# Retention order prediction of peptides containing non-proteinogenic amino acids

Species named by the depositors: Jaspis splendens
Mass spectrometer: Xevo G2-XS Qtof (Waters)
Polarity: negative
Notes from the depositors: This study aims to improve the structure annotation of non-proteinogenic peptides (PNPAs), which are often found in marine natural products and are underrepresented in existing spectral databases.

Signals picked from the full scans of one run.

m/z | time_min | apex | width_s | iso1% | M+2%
1000.507 | 9.15 | 5.3e2 | 1 | - | -
955.026 | 9.16 | 5.6e2 | 1 | - | -
948.034 | 9.16 | 3.1e2 | 1 | - | -
988.065 | 9.16 | 2.3e2 | 1 | - | -
966.004 | 9.16 | 2.2e2 | 1 | - | -
1016.057 | 9.16 | 2.9e2 | 1 | - | -
947.513 | 9.16 | 4.4e2 | 1 | - | -
100.929 | 9.16 | 5.8e2 | 1 | - | -
2001.003 | 9.16 | 4.8e2 | 1 | - | -
980.525 | 9.16 | 3.6e2 | 1 | - | -
987.509 | 9.16 | 3.1e2 | 1 | 39 | -
1917.036 | 9.16 | 3.8e2 | 2 | - | -
979.017 | 9.16 | 3.5e2 | 1 | 89 | -
1936.977 | 9.16 | 3.4e2 | 2 | - | -
1000.979 | 9.16 | 2.7e2 | 1 | - | -
1943.079 | 9.16 | 2.3e2 | 2 | - | -
1930.113 | 9.17 | 5.5e2 | 1 | - | -
972.034 | 9.17 | 3.0e2 | 2 | 158 | -
1046.067 | 9.17 | 2.9e2 | 0 | - | -
946.505 | 9.17 | 2.4e2 | 1 | - | -
948.030 | 9.17 | 4.8e2 | 2 | - | -
1000.495 | 9.17 | 4.5e2 | 1 | - | -
955.003 | 9.17 | 4.3e2 | 1 | - | -
1911.028 | 9.17 | 3.6e2 | 2 | 159 | -
1015.562 | 9.17 | 2.5e2 | 2 | - | -
117.932 | 9.17 | 2.3e2 | 1 | - | -
1932.006 | 9.17 | 2.9e2 | 1 | 44 | -
1946.094 | 9.17 | 2.9e2 | 1 | - | -
1045.566 | 9.17 | 2.6e2 | 1 | - | -
1940.043 | 9.17 | 2.4e2 | 1 | - | -
1936.052 | 9.17 | 2.2e2 | 1 | - | -
979.036 | 9.17 | 5.5e2 | 0 | - | -
959.022 | 9.17 | 3.8e2 | 2 | - | -
1016.564 | 9.17 | 3.1e2 | 1 | - | -
1916.996 | 9.17 | 2.6e2 | 1 | - | -
957.022 | 9.18 | 5.3e2 | 1 | - | -
1918.053 | 9.18 | 4.4e2 | 3 | 74 | -
1001.006 | 9.18 | 3.4e2 | 1 | - | -
895.481 | 9.18 | 2.7e2 | 1 | - | -
1885.060 | 9.18 | 3.7e2 | 2 | 64 | -
948.003 | 9.18 | 2.7e2 | 1 | - | -
1918.012 | 9.18 | 3.9e2 | 3 | - | -
988.527 | 9.18 | 3.7e2 | 1 | - | -
1016.046 | 9.18 | 3.0e2 | 1 | 101 | -
1913.077 | 9.18 | 4.2e2 | 1 | - | -
895.001 | 9.18 | 4.1e2 | 1 | 121 | -
971.512 | 9.18 | 3.9e2 | 1 | - | -
979.013 | 9.18 | 3.7e2 | 1 | - | -
980.038 | 9.18 | 2.1e2 | 1 | - | -
1000.513 | 9.18 | 5.7e2 | 1 | - | -
1946.052 | 9.18 | 3.3e2 | 1 | - | -
1975.065 | 9.18 | 2.6e2 | 0 | - | -
1939.533 | 9.18 | 2.2e2 | 1 | - | -
1942.012 | 9.18 | 2.2e2 | 2 | - | -
325.180 | 9.19 | 2.4e2 | 1 | - | -
948.510 | 9.19 | 3.6e2 | 1 | - | -
1987.093 | 9.19 | 3.1e2 | 3 | 51 | -
1939.026 | 9.19 | 2.3e2 | 2 | - | -
989.060 | 9.19 | 2.2e2 | 1 | - | -
895.495 | 9.19 | 4.1e2 | 1 | - | -
311.161 | 9.19 | 3.8e2 | 1 | - | -
1046.556 | 9.19 | 2.4e2 | 1 | - | -
200.855 | 9.19 | 2.2e2 | 2 | - | -
948.021 | 9.19 | 4.0e2 | 1 | - | -
970.533 | 9.19 | 3.3e2 | 2 | - | -
1958.045 | 9.19 | 2.6e2 | 2 | 96 | 90
994.067 | 9.19 | 2.4e2 | 1 | - | -
956.502 | 9.20 | 3.9e2 | 1 | - | -
982.010 | 9.20 | 2.9e2 | 1 | - | -
1014.985 | 9.20 | 2.3e2 | 1 | - | -
1915.056 | 9.20 | 2.4e2 | 1 | - | -
265.127 | 9.20 | 2.2e2 | 1 | - | -
979.521 | 9.20 | 4.5e2 | 1 | - | -
979.558 | 9.20 | 2.5e2 | 1 | 83 | -
989.015 | 9.20 | 2.1e2 | 3 | - | -
1884.111 | 9.20 | 3.9e2 | 2 | - | -
1940.019 | 9.20 | 2.6e2 | 1 | - | -
958.507 | 9.20 | 4.1e2 | 2 | - | -
987.567 | 9.20 | 3.7e2 | 2 | - | -
994.560 | 9.20 | 3.1e2 | 1 | - | -
116.941 | 9.20 | 2.5e2 | 1 | - | -
971.032 | 9.20 | 2.3e2 | 1 | 164 | -
947.019 | 9.21 | 4.8e2 | 3 | - | -
966.047 | 9.21 | 3.4e2 | 1 | - | -
977.509 | 9.21 | 3.2e2 | 1 | 69 | -
896.002 | 9.21 | 2.3e2 | 1 | - | -
946.555 | 9.21 | 2.5e2 | 0 | - | -
1988.088 | 9.21 | 2.3e2 | 1 | - | -
895.510 | 9.21 | 5.0e2 | 1 | - | -
1916.038 | 9.21 | 4.2e2 | 2 | 118 | -
1896.063 | 9.21 | 2.6e2 | 1 | - | -
948.050 | 9.21 | 2.3e2 | 1 | - | -
974.023 | 9.21 | 2.3e2 | 1 | - | -
2001.068 | 9.21 | 2.3e2 | 2 | - | -
1917.027 | 9.21 | 4.5e2 | 1 | - | -
1000.999 | 9.21 | 3.7e2 | 2 | - | -
959.016 | 9.21 | 3.3e2 | 3 | 60 | -
1910.035 | 9.21 | 3.1e2 | 2 | - | -
1958.089 | 9.21 | 2.9e2 | 1 | - | -
1945.041 | 9.21 | 2.4e2 | 2 | - | -
